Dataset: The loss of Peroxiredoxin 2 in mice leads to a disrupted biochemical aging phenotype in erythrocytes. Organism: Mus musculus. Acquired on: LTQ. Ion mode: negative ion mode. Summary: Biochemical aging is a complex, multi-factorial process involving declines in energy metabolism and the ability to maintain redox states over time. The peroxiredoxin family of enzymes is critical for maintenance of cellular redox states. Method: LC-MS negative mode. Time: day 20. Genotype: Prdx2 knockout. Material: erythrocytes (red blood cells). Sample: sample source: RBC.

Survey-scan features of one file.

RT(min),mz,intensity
4.65,565.9,1.3e3
4.65,504.9,1.3e3
4.65,351.3,1.2e3
4.65,536.3,1.2e3
4.65,412.6,1.2e3
4.65,503.0,1.1e3
4.65,575.6,1.1e3
4.65,587.1,1.1e3
4.65,459.7,1.0e3
4.65,520.5,9.5e2
4.66,377.0,6.2e3
4.66,324.9,1.9e3
4.66,308.5,1.4e3
4.66,321.9,1.2e3
4.66,582.5,1.1e3
4.66,544.4,1.1e3
4.66,492.8,1.1e3
4.66,645.8,1.1e3
4.66,566.6,1.1e3
4.66,525.8,1.0e3
4.66,521.9,9.8e2
4.66,473.1,9.5e2
4.66,266.4,6.0e3
4.66,462.4,1.9e3
4.66,586.4,1.5e3
4.66,446.4,1.4e3
4.66,388.7,1.3e3
4.66,608.6,1.2e3
4.66,503.7,1.0e3
4.66,859.8,9.4e2
4.67,265.5,2.9e3
4.67,264.9,1.9e3
4.67,465.4,1.9e3
4.67,252.0,1.4e3
4.67,493.5,1.3e3
4.67,263.2,1.2e3
4.67,490.9,1.1e3
4.67,400.1,1.1e3
4.67,258.5,1.1e3
4.67,537.8,1.1e3
4.67,542.2,9.9e2
4.67,475.9,9.8e2
4.68,442.6,1.9e3
4.68,482.5,1.8e3
4.68,506.6,1.8e3
4.68,460.7,1.5e3
4.68,355.0,1.5e3
4.68,379.0,1.4e3
4.68,578.0,1.4e3
4.68,478.5,1.1e3
4.68,354.4,1.1e3
4.68,627.8,1.1e3
4.69,288.9,4.9e3
4.69,418.1,3.7e3
4.69,479.5,2.2e3
4.69,500.5,1.6e3
4.69,388.1,1.5e3
4.69,409.3,1.3e3
4.69,458.8,1.2e3
4.69,385.7,1.1e3
4.69,572.7,1.1e3
4.69,672.4,1.0e3
4.69,399.4,1.0e3
4.69,574.5,9.8e2
4.70,246.2,2.7e3
4.70,502.3,2.7e3
4.70,372.6,2.1e3
4.70,528.6,1.6e3
4.70,361.1,1.3e3
4.70,421.4,1.2e3
4.70,444.6,1.1e3
4.70,666.6,1.0e3
4.70,402.0,9.5e2
4.70,580.5,9.4e2
4.70,560.0,9.4e2
4.70,802.9,9.2e2
4.70,272.9,2.8e3
4.70,326.3,1.6e3
4.70,419.5,1.6e3
4.70,451.6,1.6e3
4.70,564.6,1.5e3
4.70,315.3,1.4e3
4.70,561.7,1.2e3
4.70,612.6,9.4e2
4.70,512.9,9.3e2
4.71,524.1,6.4e3
4.71,325.3,1.9e3
4.71,397.0,1.6e3
4.71,376.2,1.5e3
4.71,374.5,1.4e3
4.71,381.4,1.3e3
4.71,543.2,1.1e3
4.71,366.3,1.1e3
4.71,324.4,1.0e3
4.72,504.1,2.4e3
4.72,595.7,1.7e3
4.72,480.4,1.4e3
4.72,415.6,1.3e3
4.72,376.0,1.3e3
4.72,424.9,1.0e3
4.73,334.6,7.1e3
4.73,449.3,1.5e3
4.73,553.9,1.5e3
4.73,546.2,1.4e3
4.73,347.6,1.3e3
4.73,156.2,1.3e3
4.73,466.5,1.3e3
4.73,404.5,1.2e3
4.73,518.3,9.9e2
4.73,446.1,9.3e2
4.73,407.8,2.2e3
4.73,542.0,1.8e3
4.73,507.9,1.3e3
4.73,358.9,1.2e3
4.73,562.4,1.1e3
4.73,429.3,1.0e3
4.73,251.8,1.0e3
4.73,518.9,9.5e2
4.73,437.8,9.2e2
4.74,271.2,5.0e3
4.74,454.6,1.7e3
4.74,303.4,1.7e3
4.74,378.4,1.4e3
4.74,502.7,1.3e3
4.74,347.9,1.1e3
4.74,483.5,9.2e2
4.75,592.0,2.7e3
4.75,484.6,2.0e3
4.75,387.1,1.6e3
4.75,471.3,1.4e3
4.75,482.0,1.1e3
4.75,549.8,1.0e3
4.75,508.7,1.0e3
4.75,363.2,9.4e2
4.76,400.9,2.9e3
4.76,481.7,1.2e3
4.76,429.7,1.1e3
4.76,350.1,1.1e3
4.76,390.0,9.2e2
4.76,356.2,2.6e3
4.76,395.0,1.3e3
4.76,344.6,1.3e3
4.76,540.7,1.2e3
4.76,451.7,1.2e3
4.76,413.2,1.1e3
4.76,438.6,1.1e3
4.76,536.4,1.0e3
4.77,266.4,3.3e3
4.77,398.6,1.8e3
4.77,476.4,1.5e3
4.77,412.3,1.2e3
4.77,382.4,1.2e3
4.77,247.1,9.3e2
4.77,452.6,9.2e2
4.78,559.4,9.8e2
4.78,433.6,9.5e2
4.79,252.2,2.7e3
4.79,309.3,1.6e3
4.79,296.4,1.5e3
4.79,594.4,1.2e3
4.79,436.7,2.1e3
4.79,460.7,1.4e3
4.79,449.7,1.2e3
4.79,461.5,1.1e3
4.79,404.9,1.1e3
4.79,236.2,1.0e3
4.80,501.9,1.9e3
4.80,427.9,1.8e3
4.80,357.5,1.4e3
4.80,469.1,1.2e3
4.80,420.6,1.1e3
4.80,411.3,1.0e3
4.80,406.0,9.8e2
4.80,397.4,9.7e2
4.80,377.3,9.7e2
4.80,369.5,9.7e2
4.80,545.6,9.3e2
4.81,524.4,3.4e3
4.81,326.2,1.6e3
4.81,376.5,1.3e3
4.81,558.3,1.2e3
4.81,379.4,1.1e3
4.81,485.8,1.0e3
4.81,591.2,9.8e2
4.81,304.3,9.6e2
4.81,344.1,9.3e2
4.81,465.0,9.3e2
4.82,418.5,5.3e3
4.82,242.3,3.6e3
4.82,441.4,2.0e3
4.82,395.3,1.4e3
4.82,383.7,1.4e3
4.82,453.8,1.3e3
4.82,408.3,1.0e3
4.82,562.7,1.0e3
4.82,379.9,5.8e3
4.82,381.9,4.9e3
4.82,381.1,3.6e3
4.82,367.5,2.5e3
4.82,443.7,2.4e3
